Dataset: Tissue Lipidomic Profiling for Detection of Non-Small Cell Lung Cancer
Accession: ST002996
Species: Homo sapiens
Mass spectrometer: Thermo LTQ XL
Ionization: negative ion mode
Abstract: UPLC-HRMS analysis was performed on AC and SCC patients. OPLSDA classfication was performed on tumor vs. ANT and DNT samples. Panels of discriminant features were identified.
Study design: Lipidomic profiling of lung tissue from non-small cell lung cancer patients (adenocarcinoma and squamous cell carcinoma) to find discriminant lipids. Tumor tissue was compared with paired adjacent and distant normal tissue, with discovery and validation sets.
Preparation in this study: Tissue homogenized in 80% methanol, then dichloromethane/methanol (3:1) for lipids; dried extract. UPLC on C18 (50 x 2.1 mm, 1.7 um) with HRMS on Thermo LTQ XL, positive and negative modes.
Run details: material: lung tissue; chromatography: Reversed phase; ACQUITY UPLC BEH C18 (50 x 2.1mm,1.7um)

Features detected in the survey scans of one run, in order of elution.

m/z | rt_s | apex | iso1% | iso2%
172.097 | 244 | 7.3e4 | - | -
779.507 | 244 | 7.1e4 | - | -
763.561 | 246 | 7.0e5 | 51 | 17
1111.620 | 246 | 6.1e5 | 63 | 23
844.571 | 246 | 5.0e5 | 49 | -
872.545 | 246 | 1.5e5 | 56 | -
197.066 | 246 | 1.1e5 | - | -
869.429 | 246 | 9.8e4 | - | -
945.385 | 246 | 9.5e4 | - | -
959.568 | 246 | 9.5e4 | - | -
947.384 | 246 | 8.6e4 | - | -
211.025 | 246 | 7.5e4 | - | -
854.593 | 246 | 6.8e4 | - | -
951.582 | 247 | 1.0e5 | - | -
783.538 | 247 | 1.0e5 | - | -
665.440 | 247 | 9.2e4 | - | -
182.856 | 247 | 8.8e4 | - | -
260.983 | 247 | 7.5e4 | - | -
648.915 | 247 | 7.5e4 | - | -
574.452 | 248 | 5.9e5 | 37 | -
855.503 | 248 | 3.3e5 | 58 | -
731.535 | 248 | 1.8e5 | 45 | -
678.472 | 248 | 1.2e5 | - | -
805.488 | 248 | 1.2e5 | - | -
870.587 | 249 | 2.5e5 | 54 | -
837.490 | 249 | 1.4e5 | - | -
271.104 | 249 | 7.4e4 | - | -
843.519 | 250 | 1.3e6 | 56 | -
162.066 | 250 | 1.1e5 | - | -
124.039 | 250 | 8.1e4 | - | -
193.051 | 250 | 7.6e4 | - | -
852.539 | 250 | 7.3e4 | - | -
869.535 | 252 | 5.9e5 | 56 | -
652.457 | 252 | 4.5e5 | 47 | -
840.540 | 252 | 1.2e5 | - | -
879.558 | 252 | 8.1e4 | - | -
206.046 | 252 | 7.6e4 | - | -
931.534 | 252 | 7.1e4 | - | -
470.025 | 252 | 6.9e4 | - | -
830.498 | 253 | 1.7e5 | - | -
691.456 | 255 | 2.3e5 | 44 | -
735.530 | 255 | 1.3e5 | - | -
153.029 | 255 | 7.0e4 | - | -
804.540 | 257 | 5.0e5 | 45 | -
618.478 | 257 | 4.5e5 | 34 | -
848.545 | 258 | 7.6e5 | 54 | -
802.525 | 258 | 7.3e5 | 44 | -
131.035 | 258 | 1.8e5 | - | -
104.024 | 258 | 1.1e5 | - | -
294.179 | 258 | 8.5e4 | - | -
1137.634 | 258 | 8.1e4 | - | -
163.907 | 259 | 2.0e5 | - | -
761.546 | 260 | 3.7e5 | 57 | -
757.502 | 260 | 2.4e5 | 58 | -
145.051 | 260 | 2.2e5 | - | -
903.464 | 260 | 1.8e5 | 105 | -
255.844 | 260 | 1.5e5 | - | -
774.521 | 260 | 8.1e4 | - | -
717.472 | 263 | 5.4e5 | 46 | 15
812.520 | 263 | 1.4e5 | 67 | -
576.472 | 263 | 1.1e5 | - | -
215.837 | 263 | 8.4e4 | - | -
121.039 | 264 | 4.8e5 | - | -
369.337 | 264 | 2.5e5 | - | -
1161.635 | 264 | 2.0e5 | 67 | 34
564.404 | 264 | 1.4e5 | - | -
147.055 | 264 | 1.1e5 | - | -
507.388 | 264 | 8.3e4 | - | -
807.502 | 264 | 8.0e4 | - | -
529.427 | 264 | 7.5e4 | - | -
132.055 | 266 | 1.9e5 | - | -
159.067 | 268 | 1.4e5 | - | -
898.561 | 269 | 5.9e5 | 56 | 18
120.055 | 269 | 1.7e5 | - | -
831.503 | 270 | 5.0e5 | - | -
455.102 | 270 | 2.5e5 | - | -
869.640 | 270 | 8.4e4 | - | -
209.083 | 270 | 8.0e4 | - | -
516.419 | 270 | 7.9e4 | - | -
920.597 | 270 | 7.1e4 | - | -
526.448 | 271 | 5.0e5 | 34 | -
787.521 | 271 | 3.0e5 | 52 | -
659.512 | 273 | 3.7e5 | 48 | -
728.895 | 273 | 1.3e5 | 83 | -
271.104 | 273 | 7.7e4 | - | -
232.988 | 273 | 7.5e4 | - | -
760.489 | 274 | 1.5e5 | 68 | -
709.507 | 274 | 1.3e5 | 39 | -
594.435 | 274 | 1.3e5 | - | -
1066.658 | 274 | 7.3e4 | - | -
869.535 | 275 | 5.2e5 | 76 | -
186.113 | 275 | 1.1e5 | - | -
767.487 | 277 | 8.4e5 | 50 | -
845.535 | 277 | 7.8e5 | 57 | -
820.567 | 277 | 1.1e5 | - | -
569.454 | 279 | 5.3e5 | 34 | -
542.435 | 279 | 3.2e5 | 49 | 34
899.529 | 279 | 2.4e5 | - | -
814.541 | 279 | 1.6e5 | - | -
596.491 | 279 | 1.1e5 | - | -
1058.668 | 279 | 9.2e4 | - | -
1189.755 | 279 | 8.9e4 | 105 | -
502.394 | 279 | 7.8e4 | - | -
710.478 | 279 | 7.5e4 | - | -
1072.678 | 279 | 7.2e4 | - | -
620.451 | 280 | 7.1e5 | 35 | -
685.528 | 280 | 4.6e5 | 43 | -
915.599 | 280 | 3.5e5 | 63 | -
961.606 | 280 | 2.1e5 | 64 | -
878.586 | 280 | 1.3e5 | 50 | -
634.371 | 280 | 1.1e5 | - | -
144.065 | 280 | 1.1e5 | - | -
783.518 | 280 | 8.4e4 | - | -
367.264 | 280 | 7.8e4 | - | -
136.003 | 280 | 7.0e4 | - | -
720.898 | 281 | 1.0e6 | 73 | -
1167.702 | 281 | 6.9e5 | 63 | 28
1071.174 | 281 | 2.8e5 | 102 | -
969.611 | 281 | 2.0e5 | 75 | -
1191.771 | 281 | 1.8e5 | 69 | 38
741.527 | 281 | 8.7e4 | - | -
1138.639 | 281 | 7.0e4 | - | -
789.577 | 282 | 3.9e5 | 52 | -
813.538 | 282 | 3.3e5 | - | -
735.522 | 282 | 1.6e5 | 60 | -
741.903 | 282 | 1.3e5 | - | -
900.533 | 282 | 1.2e5 | - | -
1112.623 | 282 | 1.1e5 | - | -
219.041 | 282 | 1.1e5 | - | -
233.154 | 282 | 1.0e5 | - | -
816.540 | 282 | 1.0e5 | - | -
801.539 | 282 | 9.8e4 | - | -
1073.161 | 282 | 9.5e4 | - | -
925.568 | 282 | 9.4e4 | - | -
807.517 | 282 | 7.8e4 | - | -
951.582 | 284 | 2.9e5 | 51 | -
131.035 | 284 | 1.8e5 | - | -
792.541 | 284 | 1.6e5 | 55 | -
506.458 | 284 | 9.3e4 | - | -
810.507 | 285 | 2.0e5 | 72 | -
638.477 | 286 | 2.6e5 | 38 | -
816.502 | 286 | 8.4e4 | - | -
232.988 | 286 | 7.9e4 | - | -
877.217 | 288 | 1.0e5 | - | -
316.739 | 290 | 4.0e5 | - | -
904.601 | 290 | 1.3e5 | - | -
257.842 | 290 | 8.7e4 | - | -
239.058 | 290 | 7.3e4 | - | -
826.553 | 291 | 5.3e5 | - | -
318.737 | 291 | 2.0e5 | - | -
786.531 | 291 | 9.0e4 | - | -
868.572 | 291 | 7.7e4 | - | -
175.025 | 291 | 7.2e4 | - | -
834.567 | 291 | 7.1e4 | - | -
255.844 | 292 | 1.6e5 | - | -
196.984 | 292 | 9.9e4 | - | -
762.507 | 292 | 7.6e4 | - | -
893.536 | 292 | 7.4e4 | - | -
818.556 | 293 | 4.6e5 | 44 | -
781.573 | 293 | 1.1e5 | - | -
777.539 | 294 | 2.0e5 | - | -
714.508 | 294 | 1.5e5 | - | -
900.576 | 294 | 1.3e5 | 48 | -
842.518 | 294 | 1.3e5 | - | -
827.557 | 294 | 1.2e5 | - | -
294.179 | 294 | 7.4e4 | - | -
198.030 | 297 | 9.3e4 | - | -
187.041 | 299 | 3.0e5 | - | -
293.068 | 299 | 2.7e5 | - | -
249.079 | 301 | 1.2e6 | - | -
947.399 | 301 | 4.1e5 | - | -
108.019 | 301 | 2.7e5 | - | -
573.418 | 302 | 1.0e6 | - | -
961.586 | 302 | 9.9e5 | 50 | -
951.581 | 302 | 7.5e5 | - | -
265.074 | 302 | 6.2e5 | - | -
163.025 | 302 | 5.0e5 | - | -
180.858 | 302 | 3.5e5 | - | -
946.399 | 302 | 3.3e5 | - | -
315.056 | 303 | 7.3e5 | - | -
949.401 | 303 | 7.3e5 | - | -
976.586 | 303 | 5.7e5 | - | -
168.019 | 303 | 4.9e5 | - | -
326.081 | 303 | 4.8e5 | - | -
531.350 | 304 | 1.4e6 | - | -
768.492 | 304 | 9.2e5 | - | -
193.132 | 304 | 8.2e5 | - | -
770.928 | 304 | 6.3e5 | - | -
756.482 | 305 | 1.1e6 | - | -
341.126 | 305 | 9.5e5 | - | -
817.504 | 305 | 9.5e5 | - | -
844.523 | 305 | 8.6e5 | - | -
531.441 | 305 | 8.4e5 | - | -
565.432 | 305 | 8.1e5 | - | -
115.002 | 305 | 8.1e5 | - | -
732.518 | 305 | 5.7e5 | - | -
740.521 | 305 | 5.4e5 | - | -
933.549 | 307 | 1.4e6 | 57 | -
657.498 | 307 | 1.2e6 | - | -
867.540 | 307 | 1.2e6 | - | -
